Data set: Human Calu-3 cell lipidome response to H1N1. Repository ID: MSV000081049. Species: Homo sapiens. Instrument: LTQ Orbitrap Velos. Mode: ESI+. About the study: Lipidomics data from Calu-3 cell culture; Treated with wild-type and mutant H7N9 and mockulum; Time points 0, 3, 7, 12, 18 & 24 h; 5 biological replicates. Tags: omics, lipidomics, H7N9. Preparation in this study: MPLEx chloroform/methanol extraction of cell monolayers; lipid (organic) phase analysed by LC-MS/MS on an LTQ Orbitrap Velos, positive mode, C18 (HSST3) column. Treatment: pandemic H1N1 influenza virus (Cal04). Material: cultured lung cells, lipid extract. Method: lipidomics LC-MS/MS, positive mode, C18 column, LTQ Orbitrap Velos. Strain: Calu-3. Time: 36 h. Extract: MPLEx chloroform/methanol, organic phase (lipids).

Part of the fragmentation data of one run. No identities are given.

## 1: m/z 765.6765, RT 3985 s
strong (>30%): 146.980 184.070 327.171 667.462
medium (5-30%): 95.084 97.100 109.100 118.851 185.073 186.075 299.174 345.178 617.339 689.599

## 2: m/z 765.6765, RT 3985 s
strong (>30%): 619.768 641.622 765.688
medium (5-30%): 345.271 479.513 620.668 667.576 707.470
weak (<5%): 209.004 282.169 642.740

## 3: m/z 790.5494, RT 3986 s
strong (>30%): 184.014 605.615
medium (5-30%): 507.241 649.461 772.745 773.632
weak (<5%): 591.316 606.902 667.587 731.681

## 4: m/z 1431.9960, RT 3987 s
strong (>30%): 388.223 571.532 580.585 612.340 833.689 853.727 1185.640 1286.785 1373.105 1375.748 1388.488 1391.331 1394.783 1400.158

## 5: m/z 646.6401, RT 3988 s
strong (>30%): 264.265
medium (5-30%): 252.265 278.280 282.275
weak (<5%): 250.249 296.291

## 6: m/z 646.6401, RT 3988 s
strong (>30%): 264.250 628.689
medium (5-30%): 278.250 282.264 441.342 616.712 629.368
weak (<5%): 382.403

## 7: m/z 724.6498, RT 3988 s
strong (>30%): 361.269 364.256
medium (5-30%): 91.053 95.084 105.068 109.100 119.084 121.099 133.100 135.115 184.071 203.176 266.280 681.471

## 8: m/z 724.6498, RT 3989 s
strong (>30%): 361.266 364.252 681.574 706.716
medium (5-30%): 311.208 411.937 666.645 667.409 680.624 682.720 688.714 690.467 706.038 707.585

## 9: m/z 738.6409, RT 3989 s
strong (>30%): 438.405 439.368 465.401 466.433 467.433 576.559 577.529 721.645
medium (5-30%): 437.445 440.393 441.445 464.485 493.559 720.837

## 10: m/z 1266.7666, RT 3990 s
strong (>30%): 825.940 854.565 1212.910 1250.196 1251.117
medium (5-30%): 364.224 609.593 888.774 946.453 1127.977 1173.286 1175.092 1210.970 1248.138

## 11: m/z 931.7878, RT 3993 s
strong (>30%): 548.534 645.758 675.958 843.818 873.967 912.913 913.773
medium (5-30%): 671.095 671.764 808.808 845.662 872.444 874.903 888.782

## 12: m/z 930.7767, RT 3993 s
strong (>30%): 465.768 466.411 520.548 646.263 870.557 872.954 894.138 912.056 912.917 913.684
medium (5-30%): 494.528 688.496 695.682 871.533

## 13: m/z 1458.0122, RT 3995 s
strong (>30%): 601.483 852.524 853.450 854.548 855.886 857.513 860.634 875.621 881.497 1339.131 1439.398 1440.265
medium (5-30%): 577.407 1239.468

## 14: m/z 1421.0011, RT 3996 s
strong (>30%): 794.759 839.425 1014.735 1073.225 1090.303 1217.199 1403.060
medium (5-30%): 573.776 601.234 848.726 871.968 1022.006 1192.826 1403.924

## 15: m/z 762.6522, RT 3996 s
strong (>30%): 184.071 463.372 465.387
medium (5-30%): 95.084 109.100 121.100 123.115 127.110 135.115 185.074 263.233 265.249 491.403 601.511

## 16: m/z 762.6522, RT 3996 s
strong (>30%): 184.096
medium (5-30%): 461.411 480.586 506.494 510.369 529.528 532.409 552.371 567.413 576.652 601.685 639.445 737.506 744.841

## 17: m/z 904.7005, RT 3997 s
strong (>30%): 184.077 621.029 826.117 844.732 845.636 862.632
medium (5-30%): 422.489 464.433 563.765 634.294 682.438 864.386 885.957 887.834

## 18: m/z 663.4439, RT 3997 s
strong (>30%): 439.196 495.258
medium (5-30%): 95.084 97.100 109.100 383.135 551.319
weak (<5%): 123.115

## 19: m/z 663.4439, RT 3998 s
strong (>30%): 607.371
medium (5-30%): 551.342

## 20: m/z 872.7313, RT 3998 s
strong (>30%): 184.071 872.721
medium (5-30%): 154.120 185.074 186.075 236.197 854.711
weak (<5%): 124.998 574.475 590.469

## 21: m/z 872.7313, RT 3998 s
strong (>30%): 574.520 590.497 619.624 854.726
medium (5-30%): 183.970 339.308 492.477 591.633 592.572 601.665 730.670 746.654 790.769 855.746

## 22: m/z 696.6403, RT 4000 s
strong (>30%): 311.290 678.667
medium (5-30%): 97.100 111.115 133.084 184.070 294.311 312.322 313.268 384.381 423.376 660.654 661.602 696.644

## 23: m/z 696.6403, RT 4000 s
strong (>30%): 311.361 678.756 696.645
medium (5-30%): 313.284 423.419 661.774 679.603
weak (<5%): 312.374 339.360 640.510

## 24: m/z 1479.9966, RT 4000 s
strong (>30%): 274.965
medium (5-30%): 95.084 256.955 275.968 601.510 602.513 603.521 604.528 605.532
weak (<5%): 109.100 195.000 265.249 276.969 1262.941

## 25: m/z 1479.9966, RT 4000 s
strong (>30%): 602.581 603.603 875.559 876.588 877.565 878.564
medium (5-30%): 601.594 604.597 605.640 859.572 879.564
weak (<5%): 858.512 860.624

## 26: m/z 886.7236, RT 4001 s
strong (>30%): 184.136 490.325 518.563 616.605 688.773 764.116 826.747 830.498 843.823 868.098 869.143
medium (5-30%): 536.117 578.695 617.761

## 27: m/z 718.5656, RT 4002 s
strong (>30%): 183.997
medium (5-30%): 577.571 700.166 701.004
weak (<5%): 478.446

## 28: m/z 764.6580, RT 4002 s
strong (>30%): 95.084 109.100 127.110 184.071 463.371 464.375 465.380 466.391 467.394 602.514 603.517
medium (5-30%): 121.100 185.074 264.237

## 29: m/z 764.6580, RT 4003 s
strong (>30%): 468.277 536.452 561.776 619.750 640.940 641.759 666.660 682.578 688.367 709.732
medium (5-30%): 453.271 481.708 618.614 667.712

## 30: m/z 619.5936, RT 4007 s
strong (>30%): 97.100 111.115
medium (5-30%): 95.084 109.100 121.099 123.115 125.131 135.115 239.233 619.591
weak (<5%): 137.131 297.274 321.309

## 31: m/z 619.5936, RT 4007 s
strong (>30%): 345.407 363.362
medium (5-30%): 165.129 191.164 205.173 225.199 263.305 279.300 281.203 377.401
weak (<5%): 135.054 265.320 309.355 391.456

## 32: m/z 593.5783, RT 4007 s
strong (>30%): 95.084 97.100 109.100 593.577
medium (5-30%): 99.116 111.115 113.131 123.115 127.146 137.130 239.233 297.275 310.306 353.335

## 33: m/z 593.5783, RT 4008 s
strong (>30%): 281.230 309.311 319.324 337.309
medium (5-30%): 141.081 155.092 169.119 183.183 197.177 211.161 225.196 239.167 263.234 575.592

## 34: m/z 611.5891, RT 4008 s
strong (>30%): 387.298 436.334 455.545 471.282 537.551 593.651
medium (5-30%): 345.268 499.540 601.411

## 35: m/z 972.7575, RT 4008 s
strong (>30%): 109.100
medium (5-30%): 95.084 97.100 107.084 119.084 123.115 125.094 155.104 227.124 255.155 313.269 355.278 383.237 467.366

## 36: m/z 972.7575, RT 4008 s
strong (>30%): 467.462 954.324
medium (5-30%): 354.983 557.303 575.488 609.860 637.553 647.810 796.751 814.721 911.940 916.714 944.795 955.123

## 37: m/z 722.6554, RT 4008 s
strong (>30%): 184.070
medium (5-30%): 185.074 186.075

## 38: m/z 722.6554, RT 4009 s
strong (>30%): 339.286 423.419 687.658 705.643
medium (5-30%): 184.004 313.296 341.303 421.349 449.388 704.700
weak (<5%): 184.998 364.293

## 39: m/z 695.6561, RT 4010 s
strong (>30%): 311.255 678.687
medium (5-30%): 278.210 283.255 312.219 339.343 429.189 557.290 566.630 598.416 604.624 673.019 677.519 679.585

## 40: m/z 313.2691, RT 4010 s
strong (>30%): 313.269
medium (5-30%): 95.084 97.100 109.100 123.115 257.244
weak (<5%): 103.074 111.115 117.089 137.130 151.146 159.135 221.223 239.233

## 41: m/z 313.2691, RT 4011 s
strong (>30%): 239.232 257.240
medium (5-30%): 81.078 95.077 97.096 111.150 123.106 125.052 137.136 151.167 165.156 221.221
weak (<5%): 139.116 295.196

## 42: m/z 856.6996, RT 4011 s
strong (>30%): 184.047
medium (5-30%): 185.970 574.573 600.628 603.749 715.807 808.714 811.477 838.842 840.032
weak (<5%): 184.906 557.674 576.425 687.848

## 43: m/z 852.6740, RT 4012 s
strong (>30%): 184.012 793.560 809.733 834.740
medium (5-30%): 456.325 576.569 578.424 595.487 611.859 711.922 720.784 765.019 810.714 819.557

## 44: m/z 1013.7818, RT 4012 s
strong (>30%): 408.452 575.701 942.398 950.064 951.902 964.866 971.856 977.571 980.712 985.639 994.944 995.591 1010.576
medium (5-30%): 565.718

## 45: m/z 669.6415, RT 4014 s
strong (>30%): 651.711
medium (5-30%): 283.305 311.275 312.350 611.493 613.018 652.726
weak (<5%): 284.343 609.378 610.001 613.699 627.384

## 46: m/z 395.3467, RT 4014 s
strong (>30%): 395.346
medium (5-30%): 95.084 97.100 109.100 111.115 121.100 135.115 149.130 321.311
weak (<5%): 93.069 107.084 123.115 163.146 303.301

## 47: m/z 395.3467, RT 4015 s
strong (>30%): 321.353
medium (5-30%): 95.127 97.062 109.122 121.129 135.136 149.086 163.148 191.211 219.142 221.185 377.409
weak (<5%): 167.097 181.208

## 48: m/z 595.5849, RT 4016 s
strong (>30%): 197.045 211.170 225.137 282.055 297.134 298.202 320.383 337.275 338.371 339.371 401.058 577.734 579.379
medium (5-30%): 539.303

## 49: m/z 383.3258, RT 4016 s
strong (>30%): 327.108 365.337 366.412
medium (5-30%): 155.136 157.094 158.160 255.187 257.052 263.221 271.313 297.229 328.041 342.168
weak (<5%): 239.185

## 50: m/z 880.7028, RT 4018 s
strong (>30%): 184.005 821.794
medium (5-30%): 185.040 739.864 823.052 862.577
weak (<5%): 285.225 526.597 548.546 624.648 819.448 820.420 837.807 853.156

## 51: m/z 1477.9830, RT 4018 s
strong (>30%): 274.965 601.509 603.525
medium (5-30%): 95.084 256.955 265.249
weak (<5%): 109.100 121.099 135.115

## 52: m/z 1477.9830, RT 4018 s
strong (>30%): 601.568 603.591 875.548 877.542
medium (5-30%): 602.584 857.545 874.917 876.577
weak (<5%): 859.513 878.504

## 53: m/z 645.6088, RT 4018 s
strong (>30%): 95.084 97.100 111.115
medium (5-30%): 107.084 109.100 121.099 123.115 125.131 135.115 137.131 149.130 645.602
weak (<5%): 93.069 247.239

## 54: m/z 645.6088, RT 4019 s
strong (>30%): 345.321 363.352 389.372 391.461
medium (5-30%): 149.072 191.166 205.132 233.232 265.277 289.349 307.257 371.415 373.382 627.623

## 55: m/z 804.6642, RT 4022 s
strong (>30%): 183.990 184.989
medium (5-30%): 186.008

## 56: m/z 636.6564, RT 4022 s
strong (>30%): 268.296 618.645
medium (5-30%): 286.306 368.383 636.655

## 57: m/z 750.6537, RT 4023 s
strong (>30%): 184.071
medium (5-30%): 95.084 97.100 109.100 121.100 123.115 124.998 127.110 135.115 149.130 185.074 186.075 451.372 465.387

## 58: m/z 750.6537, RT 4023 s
strong (>30%): 184.017 451.397 465.420 479.441 575.534 589.555 733.687
medium (5-30%): 185.024 364.264 390.304 453.423 493.469 561.531 732.667

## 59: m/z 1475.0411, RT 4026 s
strong (>30%): 601.638 853.536 854.634 871.539 872.658 873.518 874.646 875.556 876.591 881.546 899.853
medium (5-30%): 576.594 599.598 602.706

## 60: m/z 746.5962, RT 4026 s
strong (>30%): 184.028 746.598
medium (5-30%): 185.033 386.257 465.522 686.884 704.553 716.295 727.643 729.794
weak (<5%): 491.546 502.718 548.364 567.146
